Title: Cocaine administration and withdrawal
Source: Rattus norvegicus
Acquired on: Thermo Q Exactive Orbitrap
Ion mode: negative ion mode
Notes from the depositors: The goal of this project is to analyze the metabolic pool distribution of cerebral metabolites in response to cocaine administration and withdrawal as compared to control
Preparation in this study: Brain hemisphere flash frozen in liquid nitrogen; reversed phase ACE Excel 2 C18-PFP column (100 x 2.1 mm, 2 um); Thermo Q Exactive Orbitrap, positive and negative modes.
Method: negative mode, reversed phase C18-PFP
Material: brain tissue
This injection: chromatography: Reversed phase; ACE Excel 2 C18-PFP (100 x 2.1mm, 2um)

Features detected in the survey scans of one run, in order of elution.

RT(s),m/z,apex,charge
301,490.4,1.8e4,-
301,217.2,1.3e4,-
301,982.3,1.2e4,-
301,597.1,1.1e4,1
301,831.3,1.1e4,1
301,454.1,1.1e4,-
301,921.3,9.0e3,1
301,944.6,9.0e3,-
301,512.8,8.8e3,-
301,859.5,8.5e3,-
301,860.5,7.6e3,-
301,754.1,5.7e3,-
301,267.2,3.4e4,-
301,447.2,3.0e4,1
301,539.1,1.7e4,1
301,313.3,1.7e4,-
301,429.2,1.6e4,-
301,284.5,1.6e4,-
301,285.2,1.4e4,1
301,211.2,1.4e4,-
301,314.3,1.0e4,-
301,505.0,9.3e3,-
301,918.5,8.7e3,-
301,533.2,8.2e3,-
301,377.2,8.2e3,-
301,629.3,8.0e3,1
301,943.1,6.8e3,-
301,532.3,6.3e3,-
301,965.4,6.1e3,-
301,718.6,6.0e3,-
301,671.4,6.0e3,-
301,596.2,5.5e3,-
302,298.9,3.6e4,1
302,194.9,2.7e4,-
302,341.3,2.5e4,-
302,449.2,2.4e4,-
302,513.3,8.9e3,-
302,451.4,8.9e3,-
302,531.3,7.8e3,-
302,553.3,6.7e3,-
302,981.1,6.4e3,-
302,575.2,6.3e3,1
302,227.2,3.5e4,-
302,235.2,3.1e4,1
302,994.0,8.3e3,-
302,953.2,6.3e3,-
302,925.5,6.2e3,-
303,334.5,1.2e4,-
303,608.5,1.0e4,-
303,637.1,9.3e3,-
303,417.2,8.9e3,-
303,677.3,7.0e3,-
303,712.3,5.9e3,-
303,335.2,1.7e4,1
303,528.7,6.1e3,-
303,358.1,5.7e3,-
304,230.2,1.2e4,-
304,399.6,8.7e3,-
304,414.3,8.3e3,-
304,294.2,7.9e3,-
304,525.2,6.7e3,-
304,820.3,6.5e3,-
304,373.3,6.0e3,-
304,219.2,5.6e3,-
304,194.2,3.6e4,-
304,353.1,1.8e4,-
304,206.3,1.1e4,-
304,397.2,9.2e3,-
304,459.4,8.5e3,-
304,560.4,8.3e3,-
304,564.8,7.8e3,-
304,436.3,7.2e3,-
304,800.3,6.7e3,-
304,378.1,6.4e3,-
304,864.6,6.3e3,-
304,692.1,6.1e3,-
304,771.4,5.7e3,-
304,291.2,1.4e4,-
304,342.4,8.2e3,-
304,266.5,8.1e3,-
304,991.7,7.8e3,-
304,419.1,7.7e3,-
304,205.2,7.5e3,-
304,498.8,7.2e3,-
304,502.3,6.8e3,-
304,943.1,6.7e3,-
304,488.2,6.5e3,-
304,507.0,6.2e3,-
304,527.6,5.9e3,-
304,494.4,5.8e3,-
305,185.1,3.2e4,1
305,385.3,1.8e4,-
305,361.1,1.7e4,-
305,318.3,1.4e4,-
305,887.6,1.0e4,-
305,805.3,7.3e3,-
305,696.4,6.9e3,1
305,479.7,6.1e3,-
305,209.2,3.0e4,-
305,517.3,2.0e4,1
305,356.9,1.9e4,-
305,228.6,1.2e4,-
305,467.2,9.2e3,-
305,919.9,8.4e3,-
305,649.0,8.4e3,-
305,632.5,6.1e3,-
305,918.1,5.7e3,-
305,610.4,5.6e3,-
306,412.4,1.0e4,-
306,865.6,5.8e3,-
306,645.6,5.6e3,-
306,265.2,1.9e4,-
306,145.0,1.2e4,-
306,294.4,7.4e3,-
306,367.3,7.3e3,-
306,633.5,5.9e3,-
306,396.2,5.9e3,-
306,609.4,5.8e3,-
306,520.3,5.6e3,-
307,315.3,3.9e4,-
307,101.0,1.3e4,-
307,430.3,1.2e4,-
307,900.2,9.0e3,-
307,937.4,7.8e3,-
307,965.1,7.5e3,1
307,588.7,7.4e3,-
307,571.2,6.5e3,-
307,501.5,6.3e3,-
307,845.3,6.1e3,-
307,301.1,2.0e4,1
307,995.4,1.5e4,1
307,432.3,1.1e4,-
307,352.7,9.2e3,-
307,233.2,8.7e3,-
307,444.4,8.7e3,-
307,411.2,7.6e3,-
307,470.3,6.2e3,-
307,468.6,6.2e3,-
307,464.3,6.0e3,-
307,655.6,5.9e3,-
308,288.1,1.9e4,-
308,329.2,1.8e4,-
308,875.3,1.6e4,-
308,229.0,1.6e4,-
308,725.3,9.0e3,-
308,809.4,8.8e3,-
308,703.4,7.9e3,-
308,362.2,6.8e3,-
308,348.5,6.4e3,-
308,378.7,6.0e3,-
308,472.4,5.7e3,-
308,987.4,5.6e3,-
308,337.3,2.1e4,-
308,498.4,1.6e4,1
308,417.2,1.6e4,-
308,475.2,1.5e4,-
308,400.3,1.4e4,-
308,903.2,1.4e4,-
308,251.0,1.4e4,-
308,612.4,1.0e4,1
308,740.7,9.8e3,-
308,896.4,8.2e3,-
308,941.6,8.0e3,-
308,687.4,6.9e3,-
308,581.2,6.7e3,-
308,925.6,6.5e3,-
308,916.1,6.1e3,-
308,745.1,5.9e3,-
308,620.9,5.8e3,-
308,999.5,5.6e3,-
308,963.3,5.6e3,-
308,448.4,3.2e4,1
308,290.2,2.8e4,-
308,679.4,2.7e4,1
308,784.9,1.8e4,-
308,701.0,1.6e4,-
308,479.3,1.5e4,-
308,974.4,9.8e3,1
308,890.3,9.1e3,-
308,492.2,8.4e3,-
308,761.5,7.7e3,-
308,466.4,7.5e3,-
308,678.4,7.2e3,-
308,776.7,6.4e3,-
308,461.6,5.6e3,-
309,129.1,8.6e3,-
309,408.4,7.9e3,-
309,483.3,5.9e3,-
309,975.7,5.8e3,-
309,457.4,3.2e4,1
309,475.0,3.0e4,1
309,402.2,2.2e4,-
309,235.3,1.8e4,-
309,267.3,1.7e4,-
309,540.7,1.1e4,-
309,305.3,9.0e3,-
309,763.0,6.7e3,-
309,910.2,6.5e3,-
309,715.1,6.2e3,-
309,894.7,5.9e3,-
